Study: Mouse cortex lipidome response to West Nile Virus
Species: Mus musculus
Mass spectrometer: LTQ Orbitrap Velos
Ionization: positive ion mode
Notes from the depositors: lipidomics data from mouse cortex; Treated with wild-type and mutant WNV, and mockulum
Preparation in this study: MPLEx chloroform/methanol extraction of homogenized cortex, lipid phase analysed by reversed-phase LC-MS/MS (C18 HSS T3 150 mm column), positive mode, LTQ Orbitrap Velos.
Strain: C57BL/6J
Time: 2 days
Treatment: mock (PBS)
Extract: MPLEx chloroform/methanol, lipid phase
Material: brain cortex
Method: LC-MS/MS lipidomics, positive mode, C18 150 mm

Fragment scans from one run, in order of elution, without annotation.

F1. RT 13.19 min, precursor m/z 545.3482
m/z;intensité
171.0882;17.87
320.2827;16.77
369.3756;10.24
429.1482;11.32
447.2581;100.00
460.1139;27.30
464.3997;11.24
482.2249;12.42
484.2400;12.59
485.2703;17.08
499.3261;19.17
500.3781;12.39
508.2165;11.45
510.2499;40.64
526.3377;29.50
527.2767;98.57
528.3032;50.29
536.4100;47.38

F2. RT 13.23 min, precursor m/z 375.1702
m/z;intensité
263.0462;47.63
319.1087;100.00
375.1711;55.81

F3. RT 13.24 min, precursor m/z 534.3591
m/z;intensité
320.1127;4.11
375.1707;15.33
376.1739;81.01
377.1768;100.00
431.2309;5.81
432.2369;48.56
433.2397;94.43
488.2990;7.09
489.3022;46.95
534.3568;9.44

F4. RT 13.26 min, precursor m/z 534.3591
m/z;intensité
432.2549;9.06
433.2533;19.47
488.4040;17.10
489.3406;100.00

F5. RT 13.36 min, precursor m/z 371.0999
m/z;intensité
286.8935;23.63
295.2809;19.78
299.1841;23.74
329.0354;19.94
353.3645;53.72
355.2299;100.00

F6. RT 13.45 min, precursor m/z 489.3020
m/z;intensité
319.1080;5.04
320.1115;15.99
321.1148;12.08
375.1707;9.56
376.1740;66.99
377.1770;100.00
432.2351;5.85
433.2398;17.88

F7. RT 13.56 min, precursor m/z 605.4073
m/z;intensité
265.3156;20.20
267.2992;12.71
520.2190;3.33
531.5189;4.94
545.2310;4.12
546.4042;22.78
547.3270;100.00
549.1892;7.12
560.4420;3.05
562.4695;4.44
587.4318;9.37
588.3631;4.94

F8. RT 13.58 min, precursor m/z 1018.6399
m/z;intensité
531.3390;100.00
532.2189;73.73
532.8451;6.77
661.5444;7.92
706.7784;6.37
734.3109;5.69
736.1377;7.45
856.3967;6.12
864.6888;5.50
898.7238;9.33
915.3151;5.54
918.7067;8.01
931.4762;11.50
975.2328;6.86
982.5217;8.22
997.4149;9.98
1000.5127;38.35
1001.5493;6.98

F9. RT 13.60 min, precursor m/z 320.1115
m/z;intensité
263.0461;33.84
264.0495;100.00
320.1122;81.93

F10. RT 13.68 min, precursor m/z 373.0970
m/z;intensité
149.0451;4.23
187.0952;6.16
206.0709;3.90
268.9952;5.08
270.9707;3.74
283.0459;3.92
285.0092;25.12
286.0085;19.14
287.0057;100.00
301.0580;5.77
356.1708;3.08
357.0666;51.37
364.7459;3.20

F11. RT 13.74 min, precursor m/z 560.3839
m/z;intensité
175.0749;11.31
277.2622;11.10
355.4120;20.17
365.2112;55.47
403.1520;28.59
427.4496;34.03
443.2703;11.88
445.5181;28.64
452.3626;24.96
487.2725;66.80
487.9330;8.69
497.5947;28.83
500.1854;48.71
515.4616;100.00
524.7049;60.50
525.8012;13.35
542.6797;49.61
543.4418;54.30

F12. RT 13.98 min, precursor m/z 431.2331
m/z;intensité
318.8548;10.92
320.8244;16.80
343.0490;3.51
375.1449;100.00
